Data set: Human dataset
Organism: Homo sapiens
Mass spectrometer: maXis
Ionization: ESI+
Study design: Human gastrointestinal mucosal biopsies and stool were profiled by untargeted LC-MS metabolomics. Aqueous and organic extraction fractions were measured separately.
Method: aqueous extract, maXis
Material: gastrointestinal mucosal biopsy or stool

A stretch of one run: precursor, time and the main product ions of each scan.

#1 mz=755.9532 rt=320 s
{"peaks": [[102.066, 10.7], [117.090, 7.7], [120.081, 9.3], [124.080, 10.3], [129.104, 11.8], [131.070, 9.7], [133.086, 100.0], [136.074, 7.7], [144.076, 39.6], [146.094, 15.8], [155.097, 10.8], [166.091, 24.7], [177.112, 66.0], [188.103, 20.4], [221.138, 24.0], [232.128, 7.8], [254.145, 7.2], [358.167, 7.3]]}

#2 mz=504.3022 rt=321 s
{"peaks": [[102.067, 50.7], [111.073, 8.5], [113.057, 5.2], [124.080, 42.6], [133.086, 100.0], [134.088, 6.5], [144.076, 13.7], [146.094, 9.6], [152.058, 6.1], [155.099, 14.6], [166.090, 8.0], [168.106, 6.7], [174.073, 6.2], [177.112, 57.2], [178.117, 5.7], [196.085, 6.6], [221.138, 10.4], [393.211, 6.2]]}

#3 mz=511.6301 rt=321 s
{"peaks": [[102.067, 33.7], [124.080, 21.7], [133.086, 100.0], [144.077, 21.3], [146.094, 17.3], [155.098, 15.8], [166.089, 7.8], [168.107, 8.2], [175.096, 6.8], [177.112, 57.4], [178.117, 7.1], [188.102, 4.9], [221.138, 17.4], [349.184, 6.2], [393.211, 7.6], [437.236, 8.3], [479.246, 4.9], [481.261, 9.0]]}

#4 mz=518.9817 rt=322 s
{"peaks": [[102.068, 16.1], [124.082, 13.9], [133.087, 100.0], [134.090, 10.3], [144.077, 36.8], [146.093, 9.1], [152.060, 13.1], [155.100, 9.8], [166.092, 29.7], [174.073, 12.5], [177.113, 53.0], [178.116, 8.4], [188.103, 13.2], [196.086, 11.3], [221.139, 17.8], [265.167, 7.3], [277.098, 7.7], [481.266, 9.1]]}

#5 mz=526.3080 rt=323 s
{"peaks": [[102.068, 19.2], [124.081, 19.3], [133.086, 100.0], [138.032, 9.1], [144.078, 48.1], [146.095, 16.3], [166.090, 39.3], [174.073, 11.0], [177.113, 66.4], [188.103, 21.9], [189.044, 9.0], [196.088, 9.9], [199.094, 9.9], [221.140, 18.8], [233.073, 8.4], [277.097, 10.8], [419.226, 8.4], [437.235, 12.0]]}

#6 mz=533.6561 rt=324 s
{"peaks": [[102.068, 13.7], [124.080, 19.0], [131.062, 12.8], [133.086, 100.0], [134.090, 7.8], [144.077, 43.9], [146.094, 9.7], [152.061, 12.5], [155.101, 9.5], [166.090, 30.5], [174.072, 12.6], [177.113, 80.0], [178.116, 9.0], [188.103, 20.0], [196.087, 8.7], [221.139, 22.5], [481.265, 8.5], [525.293, 8.5]]}

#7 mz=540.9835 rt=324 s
{"peaks": [[102.068, 15.8], [124.080, 11.7], [133.086, 100.0], [138.033, 12.0], [144.078, 71.1], [166.091, 40.7], [174.072, 9.1], [177.113, 70.5], [178.117, 8.6], [188.104, 30.4], [196.087, 10.0], [210.116, 12.8], [221.140, 23.5], [233.071, 9.7], [331.174, 9.3], [393.210, 8.4], [525.292, 9.7]]}

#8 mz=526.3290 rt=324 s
{"peaks": [[102.068, 46.6], [124.081, 30.9], [131.070, 6.0], [133.086, 100.0], [134.089, 5.3], [144.077, 23.5], [146.095, 18.8], [155.099, 13.3], [166.090, 8.7], [175.099, 7.6], [177.113, 67.5], [188.103, 4.5], [221.139, 11.1], [305.157, 6.3], [349.185, 8.5], [393.211, 8.2], [437.238, 9.4], [481.267, 8.2]]}

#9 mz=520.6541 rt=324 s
{"peaks": [[89.059, 2.5], [102.068, 45.4], [111.075, 2.5], [113.060, 4.3], [117.092, 3.2], [124.081, 23.4], [131.071, 3.2], [133.087, 100.0], [134.090, 5.2], [144.076, 2.4], [146.094, 17.5], [155.099, 17.0], [168.109, 2.2], [175.100, 2.3], [177.114, 35.7], [178.116, 3.1], [199.124, 2.1], [221.138, 4.0]]}

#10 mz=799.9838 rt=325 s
{"peaks": [[120.078, 5.6], [129.103, 9.1], [131.069, 5.3], [133.087, 100.0], [144.077, 45.6], [155.098, 9.4], [166.091, 45.6], [175.095, 11.2], [177.112, 58.1], [178.113, 7.0], [188.104, 20.0], [199.098, 5.9], [210.117, 13.4], [221.140, 25.5], [232.130, 12.9], [254.144, 8.0], [265.166, 13.3], [309.194, 7.9]]}

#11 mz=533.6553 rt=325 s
{"peaks": [[102.068, 38.4], [111.073, 6.1], [120.080, 5.5], [124.081, 25.9], [131.069, 6.3], [133.086, 100.0], [134.090, 8.3], [144.077, 25.5], [146.094, 19.0], [155.100, 17.1], [166.090, 11.2], [168.108, 6.0], [175.096, 10.4], [177.113, 58.5], [199.125, 4.7], [221.139, 12.1], [391.192, 5.1], [525.290, 4.8]]}

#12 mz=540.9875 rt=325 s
{"peaks": [[102.068, 32.1], [124.081, 25.6], [131.069, 6.7], [133.086, 100.0], [134.089, 5.8], [144.077, 31.1], [146.094, 29.2], [155.099, 10.9], [166.090, 16.3], [168.107, 11.2], [177.113, 64.8], [188.103, 7.5], [199.125, 6.7], [221.139, 22.9], [349.186, 5.3], [393.212, 7.5], [437.240, 6.9], [481.265, 7.0]]}

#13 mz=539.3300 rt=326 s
{"peaks": [[102.068, 39.3], [111.072, 6.0], [124.081, 27.6], [131.070, 5.0], [133.086, 100.0], [134.089, 7.0], [144.077, 9.9], [146.094, 25.1], [155.098, 16.5], [166.090, 7.1], [168.106, 7.4], [175.096, 6.9], [177.112, 59.7], [221.138, 12.1], [349.184, 6.5], [437.236, 5.7], [481.262, 5.4], [525.289, 5.0]]}

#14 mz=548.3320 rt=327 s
{"peaks": [[102.068, 26.1], [124.081, 22.2], [131.069, 7.9], [133.086, 100.0], [137.063, 6.6], [144.077, 37.7], [146.095, 14.0], [152.058, 6.9], [155.098, 10.3], [166.091, 23.9], [174.072, 7.3], [177.113, 62.4], [188.104, 14.2], [221.139, 18.6], [265.165, 6.4], [437.238, 9.1], [481.265, 9.6], [525.293, 7.1]]}

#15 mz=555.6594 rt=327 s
{"peaks": [[102.068, 18.6], [124.082, 15.8], [131.071, 8.5], [133.086, 100.0], [144.078, 66.8], [146.095, 15.3], [155.099, 15.7], [166.090, 36.1], [177.113, 85.4], [188.104, 26.1], [199.095, 8.6], [210.117, 9.3], [221.140, 23.6], [233.072, 7.4], [287.147, 8.4], [321.124, 7.2], [481.263, 10.9], [525.290, 8.3]]}

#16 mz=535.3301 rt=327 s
{"peaks": [[102.068, 36.3], [110.073, 4.2], [111.074, 11.4], [117.091, 5.2], [124.081, 41.5], [131.070, 10.2], [133.087, 100.0], [134.086, 8.3], [137.060, 4.4], [146.094, 21.2], [155.099, 11.3], [159.100, 6.0], [168.106, 5.8], [175.094, 6.2], [177.112, 40.9], [178.114, 5.5], [199.123, 4.1], [221.138, 4.4]]}

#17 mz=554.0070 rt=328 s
{"peaks": [[102.068, 20.1], [124.081, 26.0], [133.086, 100.0], [144.077, 29.8], [146.095, 14.5], [155.101, 15.8], [166.090, 15.5], [168.107, 9.1], [175.096, 5.0], [177.112, 59.2], [188.104, 4.8], [196.084, 4.9], [221.140, 13.7], [265.165, 5.5], [349.185, 6.0], [393.210, 4.9], [437.237, 5.6], [525.294, 5.3]]}

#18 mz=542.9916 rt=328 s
{"peaks": [[102.068, 45.4], [111.074, 9.3], [124.082, 26.4], [131.070, 9.6], [133.086, 100.0], [134.090, 13.9], [144.077, 20.3], [146.093, 14.9], [155.098, 13.8], [159.099, 10.3], [166.092, 11.7], [168.106, 12.4], [177.112, 65.1], [222.144, 9.8], [305.158, 10.6], [393.210, 16.8], [437.236, 16.9], [525.289, 13.5]]}

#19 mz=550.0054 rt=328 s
{"peaks": [[89.059, 2.6], [102.068, 43.8], [111.073, 9.3], [113.059, 3.3], [117.091, 2.8], [124.081, 37.7], [131.070, 4.4], [133.087, 100.0], [134.090, 6.6], [146.094, 20.3], [155.099, 16.9], [159.102, 3.3], [168.107, 4.7], [175.096, 5.3], [177.113, 48.8], [178.115, 3.7], [199.127, 2.8], [221.139, 4.4]]}

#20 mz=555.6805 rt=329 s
{"peaks": [[102.068, 35.1], [124.081, 27.7], [131.069, 5.5], [133.087, 100.0], [144.077, 28.1], [146.094, 19.4], [155.099, 14.9], [166.091, 12.7], [168.108, 5.6], [175.096, 7.1], [177.113, 57.1], [178.116, 7.2], [188.103, 6.0], [221.139, 13.5], [393.211, 12.4], [437.237, 7.9], [481.268, 5.8], [525.292, 5.8]]}

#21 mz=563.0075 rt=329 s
{"peaks": [[102.068, 21.8], [117.092, 5.2], [124.081, 19.5], [131.064, 5.6], [133.086, 100.0], [134.090, 7.0], [144.077, 41.9], [146.094, 12.5], [155.100, 9.4], [166.090, 25.2], [174.073, 7.0], [177.113, 57.1], [178.117, 6.1], [188.103, 19.8], [196.085, 7.6], [210.115, 6.1], [221.138, 15.3], [437.238, 5.1]]}

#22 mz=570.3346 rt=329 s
{"peaks": [[102.068, 14.9], [124.081, 13.1], [133.086, 100.0], [144.077, 69.0], [146.095, 12.6], [155.099, 14.9], [166.091, 48.6], [175.098, 8.3], [177.112, 76.8], [178.116, 9.7], [188.103, 33.5], [210.117, 14.7], [221.139, 20.2], [349.185, 7.9], [393.211, 10.4], [437.240, 8.3], [481.264, 7.2], [525.292, 8.6]]}

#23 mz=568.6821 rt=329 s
{"peaks": [[102.068, 28.2], [124.081, 24.6], [131.070, 5.8], [133.086, 100.0], [134.090, 8.8], [144.077, 52.6], [146.096, 11.9], [155.099, 17.9], [166.090, 26.0], [168.108, 7.6], [175.096, 5.9], [177.113, 79.3], [178.117, 6.0], [188.103, 13.2], [210.118, 6.3], [221.139, 18.9], [349.184, 6.5], [437.237, 6.2]]}

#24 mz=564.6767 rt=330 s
{"peaks": [[102.067, 45.0], [111.073, 4.8], [113.060, 3.3], [117.090, 6.8], [124.080, 28.2], [131.069, 4.6], [133.086, 100.0], [134.089, 7.9], [144.076, 7.1], [146.093, 21.8], [155.098, 15.5], [166.088, 3.9], [168.108, 4.0], [175.096, 4.1], [177.112, 48.7], [178.115, 5.9], [199.126, 3.9], [221.139, 9.0]]}

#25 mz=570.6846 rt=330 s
{"peaks": [[102.067, 34.8], [124.080, 25.0], [131.071, 4.9], [133.086, 100.0], [134.089, 4.7], [144.076, 25.3], [146.093, 18.3], [155.098, 19.7], [166.089, 12.7], [168.106, 9.5], [175.097, 4.9], [177.112, 63.4], [178.115, 5.8], [199.126, 5.0], [221.138, 12.4], [349.184, 5.9], [393.210, 6.7], [437.234, 4.5]]}

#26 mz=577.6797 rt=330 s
{"peaks": [[102.067, 18.2], [124.081, 22.8], [131.067, 8.8], [133.086, 100.0], [144.076, 54.7], [146.093, 19.0], [155.098, 12.6], [166.089, 35.3], [177.112, 81.7], [178.114, 7.2], [188.102, 16.5], [210.116, 10.4], [221.138, 21.4], [232.130, 7.1], [393.210, 7.1], [437.237, 7.5], [481.262, 8.6], [569.315, 7.4]]}

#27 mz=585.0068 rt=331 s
{"peaks": [[102.067, 11.1], [124.080, 9.2], [133.085, 100.0], [144.077, 74.9], [146.093, 13.0], [155.098, 10.9], [166.089, 48.6], [177.112, 83.9], [178.115, 12.1], [188.102, 33.3], [210.117, 12.9], [221.138, 27.2], [232.129, 14.8], [254.142, 8.7], [265.164, 10.7], [375.200, 8.4], [393.210, 8.2], [419.227, 9.1]]}

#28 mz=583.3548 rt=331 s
{"peaks": [[102.067, 14.8], [124.080, 15.2], [133.086, 100.0], [144.076, 61.4], [146.093, 11.2], [155.098, 11.8], [166.089, 42.4], [175.095, 7.2], [177.112, 82.4], [178.116, 7.1], [188.103, 31.8], [210.116, 15.5], [221.138, 24.3], [232.129, 9.0], [254.142, 8.3], [265.165, 10.9], [375.200, 7.7], [569.317, 7.2]]}

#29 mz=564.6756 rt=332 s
{"peaks": [[102.067, 48.1], [111.072, 5.2], [117.089, 4.3], [124.080, 27.6], [131.068, 6.0], [133.085, 100.0], [134.088, 5.4], [142.092, 3.1], [146.092, 22.8], [155.098, 9.8], [159.101, 6.4], [168.105, 2.8], [177.111, 38.2], [178.115, 3.3], [199.094, 3.1], [203.125, 2.8], [221.138, 4.8], [552.309, 2.8]]}

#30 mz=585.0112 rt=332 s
{"peaks": [[102.067, 28.7], [117.090, 6.3], [124.080, 31.2], [131.069, 6.9], [133.085, 100.0], [144.076, 31.1], [146.092, 22.8], [155.098, 15.6], [166.089, 17.5], [168.105, 6.1], [175.095, 8.4], [177.111, 73.8], [188.103, 10.5], [199.124, 7.0], [221.138, 19.3], [349.181, 7.9], [393.208, 7.7], [437.232, 6.1]]}

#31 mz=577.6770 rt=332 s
{"peaks": [[102.067, 37.1], [111.071, 5.8], [113.058, 3.5], [115.075, 3.1], [117.090, 3.1], [124.080, 31.1], [131.069, 6.7], [133.085, 100.0], [134.088, 6.4], [144.075, 4.3], [146.092, 17.1], [155.098, 17.2], [168.106, 4.4], [175.094, 4.7], [177.111, 48.2], [178.115, 3.6], [199.122, 2.8], [221.137, 8.4]]}

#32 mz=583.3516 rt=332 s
{"peaks": [[102.067, 37.9], [117.090, 4.5], [124.079, 32.9], [131.069, 8.8], [133.085, 100.0], [134.089, 5.9], [144.076, 15.3], [146.093, 19.1], [155.098, 15.2], [166.088, 8.6], [168.105, 5.9], [175.097, 5.3], [177.111, 58.9], [188.102, 5.8], [221.138, 13.0], [349.181, 6.5], [393.207, 4.6], [437.237, 4.8]]}

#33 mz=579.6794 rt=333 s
{"peaks": [[102.067, 50.3], [111.073, 7.0], [113.059, 2.9], [117.090, 3.5], [124.080, 39.7], [131.069, 6.5], [133.085, 100.0], [134.088, 7.1], [144.077, 3.0], [146.093, 22.4], [155.098, 17.8], [159.101, 3.3], [168.107, 3.9], [175.095, 4.3], [177.111, 53.6], [178.115, 4.8], [199.124, 2.9], [221.137, 6.9]]}

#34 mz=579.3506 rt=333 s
{"peaks": [[102.067, 39.1], [111.071, 7.1], [115.074, 4.6], [124.080, 26.4], [131.069, 6.5], [133.085, 100.0], [134.088, 8.3], [144.077, 3.0], [146.093, 20.5], [155.098, 10.8], [166.088, 2.5], [168.106, 2.3], [175.095, 4.1], [177.111, 46.2], [178.115, 4.8], [199.126, 2.7], [221.137, 5.5], [577.320, 2.9]]}

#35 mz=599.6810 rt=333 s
{"peaks": [[102.067, 21.6], [124.079, 25.4], [133.085, 100.0], [134.089, 8.3], [144.076, 45.6], [146.093, 14.9], [155.097, 15.4], [166.089, 28.7], [168.107, 7.4], [177.111, 78.4], [178.114, 10.0], [188.102, 15.6], [210.115, 11.3], [221.137, 22.4], [232.128, 7.3], [349.182, 8.4], [525.285, 8.3], [569.314, 8.1]]}

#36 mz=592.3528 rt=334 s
{"peaks": [[102.067, 33.5], [111.071, 3.8], [117.091, 4.5], [124.080, 32.7], [131.069, 4.5], [133.085, 100.0], [134.089, 6.1], [144.076, 11.2], [146.092, 19.3], [155.098, 15.8], [166.088, 7.9], [168.105, 6.8], [175.096, 4.4], [177.111, 57.7], [178.114, 5.9], [188.101, 4.2], [221.137, 6.1], [265.163, 3.8]]}

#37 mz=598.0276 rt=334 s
{"peaks": [[102.067, 31.4], [117.090, 5.1], [124.080, 28.8], [131.068, 4.7], [133.085, 100.0], [134.089, 5.6], [144.075, 21.2], [146.093, 26.3], [155.097, 23.6], [166.089, 15.2], [168.106, 6.8], [175.096, 7.5], [177.111, 67.1], [178.113, 6.8], [188.101, 6.4], [199.125, 4.5], [221.137, 15.6], [265.164, 4.9]]}

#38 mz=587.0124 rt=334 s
{"peaks": [[102.067, 58.3], [110.070, 10.0], [124.081, 37.1], [131.071, 16.9], [133.085, 100.0], [144.075, 28.6], [146.091, 48.4], [155.101, 12.4], [166.092, 15.9], [168.109, 17.0], [177.111, 57.9], [178.109, 11.4], [188.105, 10.5], [210.118, 9.8], [221.137, 20.7], [265.165, 11.2], [349.180, 12.8], [558.010, 17.9]]}

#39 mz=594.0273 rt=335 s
{"peaks": [[102.067, 42.7], [111.072, 5.6], [113.058, 3.2], [117.091, 4.9], [124.080, 34.5], [131.069, 4.7], [133.085, 100.0], [134.088, 5.5], [146.093, 20.8], [155.098, 16.1], [159.101, 5.5], [168.107, 4.3], [175.095, 4.8], [177.112, 36.2], [178.115, 6.1], [199.123, 3.6], [221.137, 5.9], [265.162, 2.7]]}

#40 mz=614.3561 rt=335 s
{"peaks": [[102.067, 22.8], [124.079, 17.3], [133.085, 100.0], [134.088, 7.5], [144.076, 72.9], [146.093, 17.4], [155.098, 10.1], [166.089, 49.4], [177.111, 89.0], [188.102, 33.6], [199.125, 7.5], [210.115, 14.9], [221.137, 26.7], [232.128, 15.4], [265.164, 8.1], [393.207, 7.8], [437.233, 9.1], [481.259, 9.5]]}

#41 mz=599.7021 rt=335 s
{"peaks": [[102.067, 34.4], [124.080, 35.8], [131.070, 5.3], [133.085, 100.0], [134.090, 4.9], [144.076, 18.8], [146.093, 31.4], [155.098, 13.5], [166.091, 9.7], [168.106, 5.8], [175.095, 6.0], [177.111, 58.2], [178.115, 6.2], [188.102, 8.9], [221.138, 14.8], [393.206, 5.5], [437.233, 7.2], [569.313, 5.0]]}

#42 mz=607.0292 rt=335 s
{"peaks": [[102.067, 31.3], [111.072, 4.9], [124.080, 24.5], [131.069, 4.7], [133.085, 100.0], [134.090, 4.7], [137.063, 3.6], [144.076, 13.0], [146.093, 20.2], [155.098, 17.4], [166.089, 10.6], [168.106, 4.6], [175.095, 4.2], [177.111, 53.1], [188.101, 3.9], [199.124, 6.3], [221.136, 10.3], [265.164, 3.5]]}

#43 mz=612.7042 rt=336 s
{"peaks": [[102.067, 33.8], [117.090, 5.9], [124.081, 27.0], [131.069, 7.1], [133.085, 100.0], [134.089, 7.3], [144.076, 24.0], [146.092, 23.2], [155.098, 17.9], [166.089, 15.8], [168.106, 7.3], [175.095, 5.0], [177.111, 59.4], [178.114, 5.2], [188.102, 10.1], [199.124, 7.5], [221.136, 20.0], [265.163, 5.6]]}

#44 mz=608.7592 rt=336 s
{"peaks": [[102.077, 45.7], [111.082, 5.9], [113.070, 3.3], [115.086, 2.8], [117.101, 3.1], [124.091, 33.4], [131.081, 5.4], [133.098, 100.0], [134.102, 5.6], [144.089, 6.6], [146.106, 23.4], [155.112, 25.1], [168.122, 5.5], [175.111, 4.3], [177.128, 40.1], [178.132, 3.1], [199.142, 4.0], [221.159, 6.1]]}

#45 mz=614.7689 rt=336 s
{"peaks": [[102.076, 31.4], [124.092, 25.3], [131.082, 5.7], [133.098, 100.0], [134.100, 4.3], [144.089, 25.4], [146.107, 21.2], [155.112, 13.9], [166.104, 15.5], [168.121, 5.3], [175.112, 4.9], [177.128, 50.0], [178.131, 5.9], [188.120, 8.9], [199.141, 5.0], [221.157, 17.5], [349.214, 4.7], [393.249, 4.3]]}

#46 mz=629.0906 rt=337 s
{"peaks": [[102.077, 12.9], [117.101, 8.1], [122.074, 7.7], [124.092, 16.7], [133.097, 100.0], [144.089, 76.3], [146.106, 22.1], [155.113, 12.3], [166.105, 49.8], [177.128, 86.7], [188.120, 32.4], [199.114, 9.5], [210.134, 12.3], [221.158, 31.9], [232.150, 12.6], [254.164, 7.5], [393.244, 10.5], [525.334, 7.6]]}

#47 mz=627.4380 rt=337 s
{"peaks": [[102.077, 24.3], [124.092, 24.1], [133.098, 100.0], [134.101, 7.9], [144.089, 45.5], [146.106, 19.5], [155.112, 17.4], [166.104, 33.7], [175.112, 7.0], [177.128, 94.2], [188.119, 21.4], [199.144, 6.3], [210.134, 6.5], [221.158, 24.8], [232.151, 7.3], [265.188, 9.2], [393.245, 7.1], [437.274, 6.2]]}

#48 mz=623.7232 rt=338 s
{"peaks": [[102.069, 10.9], [124.082, 7.8], [133.087, 22.2], [146.096, 4.0], [155.101, 3.5], [177.114, 9.7], [393.977, 2.5], [413.984, 2.1], [455.995, 2.3], [476.001, 3.1], [477.998, 5.0], [540.015, 10.7], [558.026, 3.7], [622.041, 100.0]]}

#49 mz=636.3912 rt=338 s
{"peaks": [[102.069, 25.7], [124.082, 25.4], [131.070, 9.3], [133.088, 100.0], [134.090, 7.8], [144.079, 45.4], [146.095, 17.4], [155.101, 15.9], [166.092, 40.6], [175.097, 7.1], [177.115, 79.4], [178.118, 6.7], [188.105, 20.1], [199.126, 7.3], [210.118, 10.2], [221.141, 19.5], [265.167, 8.9], [393.216, 5.8]]}

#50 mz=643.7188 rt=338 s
{"peaks": [[102.069, 15.4], [124.082, 16.2], [133.087, 100.0], [134.092, 9.1], [144.079, 45.1], [146.095, 17.3], [155.100, 14.9], [166.092, 48.8], [168.110, 6.6], [177.114, 74.3], [188.105, 28.3], [199.129, 6.6], [210.119, 14.9], [221.141, 20.2], [232.133, 9.6], [265.166, 8.3], [437.243, 6.5], [569.323, 6.6]]}

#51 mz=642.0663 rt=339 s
{"peaks": [[102.069, 22.4], [117.092, 5.2], [124.082, 22.7], [131.071, 6.8], [133.088, 100.0], [144.079, 29.7], [146.095, 13.5], [155.101, 18.9], [166.092, 25.1], [168.108, 8.2], [175.097, 5.5], [177.114, 70.1], [178.118, 5.7], [188.105, 16.2], [199.126, 5.0], [210.117, 6.4], [221.141, 20.1], [265.168, 4.9]]}

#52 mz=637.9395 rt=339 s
{"peaks": [[102.049, 43.4], [111.053, 6.1], [117.069, 5.5], [124.058, 42.0], [131.047, 7.5], [133.062, 100.0], [134.065, 7.8], [144.050, 7.5], [146.067, 25.6], [155.071, 24.1], [159.072, 4.6], [168.076, 7.3], [175.064, 6.3], [177.080, 52.3], [178.084, 6.9], [199.088, 5.8], [221.098, 9.3], [265.116, 4.4]]}

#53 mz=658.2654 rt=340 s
{"peaks": [[102.048, 15.1], [124.057, 17.8], [131.044, 7.4], [133.061, 100.0], [144.050, 77.9], [146.067, 16.9], [155.071, 9.1], [166.059, 64.8], [175.062, 9.3], [177.080, 90.0], [178.082, 8.2], [188.068, 43.2], [210.078, 21.5], [221.098, 31.0], [232.087, 16.9], [254.096, 8.8], [265.117, 8.2], [287.094, 10.2]]}

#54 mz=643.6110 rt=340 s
{"peaks": [[102.048, 26.7], [124.057, 26.0], [131.045, 6.1], [133.062, 100.0], [144.050, 23.9], [146.068, 13.5], [155.071, 20.2], [166.060, 15.0], [168.075, 5.7], [175.064, 5.3], [177.080, 50.6], [178.083, 4.3], [188.069, 6.4], [199.090, 6.0], [221.098, 13.7], [305.100, 4.3], [481.177, 4.3], [569.213, 4.4]]}

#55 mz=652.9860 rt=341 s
{"peaks": [[102.055, 38.3], [111.058, 3.6], [113.046, 4.9], [117.076, 4.6], [124.065, 31.2], [131.053, 4.4], [133.070, 100.0], [134.073, 5.5], [144.059, 7.1], [146.076, 26.7], [155.080, 24.4], [166.069, 5.4], [168.086, 5.9], [175.075, 5.1], [177.091, 46.1], [178.093, 3.9], [199.101, 4.6], [221.111, 10.9]]}

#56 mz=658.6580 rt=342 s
{"peaks": [[102.055, 29.4], [117.075, 7.1], [124.065, 28.6], [133.070, 100.0], [134.073, 6.2], [144.059, 27.1], [146.076, 20.6], [155.081, 13.2], [166.070, 14.2], [168.087, 7.2], [175.075, 7.3], [177.091, 65.9], [178.095, 5.4], [188.081, 7.6], [190.096, 5.7], [199.101, 9.5], [210.091, 8.4], [221.110, 19.1]]}

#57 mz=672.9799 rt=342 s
{"peaks": [[102.055, 18.2], [124.065, 21.4], [131.053, 5.5], [133.069, 100.0], [144.059, 55.5], [146.076, 19.1], [155.080, 11.5], [166.069, 36.8], [168.086, 7.3], [177.091, 72.5], [178.092, 8.8], [188.080, 26.4], [199.100, 7.3], [210.091, 13.8], [221.111, 18.7], [232.102, 10.1], [265.133, 9.7], [331.134, 5.6]]}

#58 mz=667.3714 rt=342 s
{"peaks": [[102.062, 32.8], [111.067, 5.3], [117.084, 3.6], [124.074, 32.2], [131.063, 4.9], [133.079, 100.0], [134.082, 4.6], [144.069, 7.9], [146.086, 21.8], [155.092, 19.2], [166.081, 5.0], [168.098, 7.4], [175.087, 4.1], [177.103, 50.2], [178.107, 5.6], [188.094, 4.0], [199.114, 3.9], [221.127, 11.8]]}

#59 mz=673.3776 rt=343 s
{"peaks": [[102.062, 37.9], [117.086, 5.3], [124.074, 36.4], [131.063, 7.0], [133.079, 100.0], [134.082, 8.9], [144.069, 34.2], [146.086, 22.8], [155.091, 23.1], [166.081, 24.0], [168.098, 6.9], [175.086, 7.0], [177.102, 73.2], [178.105, 5.7], [188.094, 8.9], [199.113, 10.0], [221.127, 20.1], [349.165, 5.6]]}

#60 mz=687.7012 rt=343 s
{"peaks": [[102.062, 20.0], [124.074, 19.7], [133.079, 90.3], [144.069, 57.7], [146.086, 23.2], [155.090, 16.4], [166.081, 44.4], [168.097, 8.4], [175.086, 7.3], [177.103, 100.0], [178.107, 7.8], [188.093, 24.2], [210.105, 12.1], [221.127, 21.4], [232.118, 8.6], [265.150, 8.9], [437.212, 7.9], [657.331, 7.1]]}

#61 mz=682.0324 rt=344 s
{"peaks": [[102.060, 47.3], [113.051, 4.2], [117.082, 5.3], [124.071, 40.2], [131.060, 6.2], [133.076, 100.0], [134.079, 6.1], [144.066, 9.6], [146.082, 25.7], [155.087, 23.3], [159.089, 4.6], [166.078, 8.6], [168.095, 8.7], [175.083, 8.0], [177.099, 57.6], [188.089, 4.9], [199.110, 8.2], [221.122, 12.2]]}

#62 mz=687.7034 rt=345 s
{"peaks": [[102.060, 26.8], [124.072, 30.7], [131.060, 9.9], [133.077, 100.0], [134.080, 7.7], [144.066, 24.0], [146.083, 23.8], [155.087, 25.7], [166.078, 23.7], [168.094, 10.7], [175.082, 5.3], [177.099, 62.5], [178.101, 12.7], [188.090, 11.2], [199.111, 8.0], [210.101, 6.4], [221.125, 19.9], [265.147, 7.3]]}

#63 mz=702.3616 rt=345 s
{"peaks": [[102.059, 28.0], [124.072, 28.0], [133.076, 100.0], [144.066, 44.1], [146.083, 18.4], [155.088, 14.9], [166.077, 38.4], [168.095, 9.4], [175.083, 7.6], [177.100, 70.6], [178.102, 7.1], [188.089, 21.1], [199.112, 9.9], [210.101, 13.1], [221.122, 29.0], [232.112, 12.8], [254.125, 7.7], [265.144, 8.3]]}

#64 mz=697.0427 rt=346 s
{"peaks": [[102.060, 36.3], [117.083, 4.5], [124.072, 37.7], [131.061, 7.6], [133.077, 100.0], [134.080, 4.9], [144.067, 8.4], [146.083, 24.4], [155.088, 16.2], [168.095, 6.6], [175.085, 5.2], [177.100, 49.9], [178.102, 4.0], [188.091, 4.2], [199.111, 6.5], [210.100, 4.2], [221.123, 12.4], [265.145, 4.9]]}

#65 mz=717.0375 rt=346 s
{"peaks": [[102.060, 13.3], [124.072, 18.2], [131.058, 7.5], [133.076, 100.0], [144.066, 57.4], [146.083, 21.4], [155.087, 15.5], [166.078, 48.7], [168.095, 10.2], [175.084, 10.4], [177.100, 88.5], [188.090, 22.4], [199.111, 9.6], [210.101, 19.2], [221.123, 26.9], [232.113, 9.8], [309.169, 7.8], [331.151, 7.2]]}

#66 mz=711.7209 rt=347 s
{"peaks": [[102.061, 39.7], [117.083, 5.5], [124.072, 35.4], [131.061, 4.6], [133.077, 100.0], [134.080, 5.7], [144.067, 10.3], [146.084, 21.4], [155.088, 19.2], [166.079, 7.3], [168.095, 5.8], [175.084, 5.2], [177.100, 65.6], [178.105, 4.3], [188.091, 5.4], [190.109, 4.2], [199.112, 6.3], [221.124, 14.0]]}

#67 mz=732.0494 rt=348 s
{"peaks": [[102.061, 27.2], [117.084, 7.0], [124.073, 22.2], [133.077, 100.0], [144.067, 54.8], [146.084, 17.2], [155.088, 20.1], [166.079, 38.7], [168.097, 9.4], [177.100, 69.8], [178.103, 8.9], [188.090, 36.0], [210.102, 15.7], [221.124, 29.0], [232.114, 15.3], [254.125, 12.0], [309.168, 8.4], [393.181, 7.1]]}

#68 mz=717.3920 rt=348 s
{"peaks": [[102.061, 28.1], [120.074, 8.6], [124.073, 28.1], [129.093, 12.3], [131.063, 9.1], [133.076, 100.0], [144.068, 25.9], [146.084, 22.8], [155.088, 22.1], [166.079, 10.4], [168.096, 8.6], [175.085, 9.3], [177.100, 71.8], [188.092, 9.6], [199.113, 11.9], [212.123, 8.7], [221.124, 23.6], [265.149, 12.0]]}

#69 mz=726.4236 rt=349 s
{"peaks": [[102.064, 36.9], [111.069, 5.9], [113.058, 6.8], [117.088, 9.0], [124.077, 33.7], [131.067, 12.5], [133.082, 100.0], [134.086, 8.3], [144.072, 11.7], [146.089, 26.9], [155.095, 29.1], [166.085, 8.1], [168.103, 7.4], [175.092, 5.7], [177.107, 72.2], [178.111, 5.2], [199.119, 9.1], [221.133, 11.9]]}

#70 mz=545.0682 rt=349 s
{"peaks": [[102.065, 51.4], [111.069, 4.1], [115.073, 3.8], [117.088, 5.9], [124.077, 44.8], [131.066, 5.6], [133.082, 100.0], [134.086, 7.1], [144.072, 6.8], [146.090, 19.5], [155.095, 14.1], [159.097, 5.0], [166.085, 5.7], [175.092, 5.6], [177.107, 44.8], [178.112, 3.5], [188.097, 3.5], [221.132, 8.7]]}

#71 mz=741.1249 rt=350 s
{"peaks": [[102.068, 40.7], [111.076, 4.9], [117.092, 6.8], [124.081, 51.9], [131.072, 9.2], [133.087, 100.0], [134.090, 5.9], [144.079, 11.2], [146.095, 23.9], [155.101, 15.1], [166.090, 5.3], [168.108, 5.1], [175.098, 10.4], [177.113, 56.1], [178.117, 9.3], [188.105, 4.6], [199.127, 5.0], [221.141, 15.3]]}

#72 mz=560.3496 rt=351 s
{"peaks": [[102.069, 39.8], [124.081, 35.4], [131.071, 5.8], [133.087, 100.0], [134.090, 7.4], [144.078, 12.8], [146.095, 25.4], [155.099, 12.9], [166.092, 7.7], [168.108, 9.1], [175.098, 5.7], [177.113, 57.2], [188.105, 5.2], [221.140, 12.0], [393.215, 6.2], [437.241, 6.4], [481.266, 5.2], [525.295, 6.0]]}

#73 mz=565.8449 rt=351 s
{"peaks": [[102.068, 46.0], [111.073, 3.6], [124.082, 39.1], [131.071, 5.9], [133.087, 100.0], [134.089, 8.1], [137.065, 3.7], [144.078, 8.3], [146.094, 26.6], [155.100, 18.8], [166.091, 10.2], [168.108, 4.3], [174.074, 3.9], [175.097, 5.4], [177.113, 59.4], [178.116, 5.7], [188.104, 4.4], [221.140, 13.1]]}

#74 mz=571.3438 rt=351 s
{"peaks": [[102.068, 51.4], [124.082, 40.9], [133.087, 100.0], [134.090, 7.2], [144.078, 22.6], [146.095, 29.0], [155.100, 16.5], [166.091, 12.7], [168.108, 8.2], [175.097, 6.2], [177.114, 67.9], [188.105, 10.8], [190.121, 7.2], [221.139, 15.6], [437.240, 7.2], [481.268, 8.9], [525.293, 5.6], [569.319, 5.8]]}
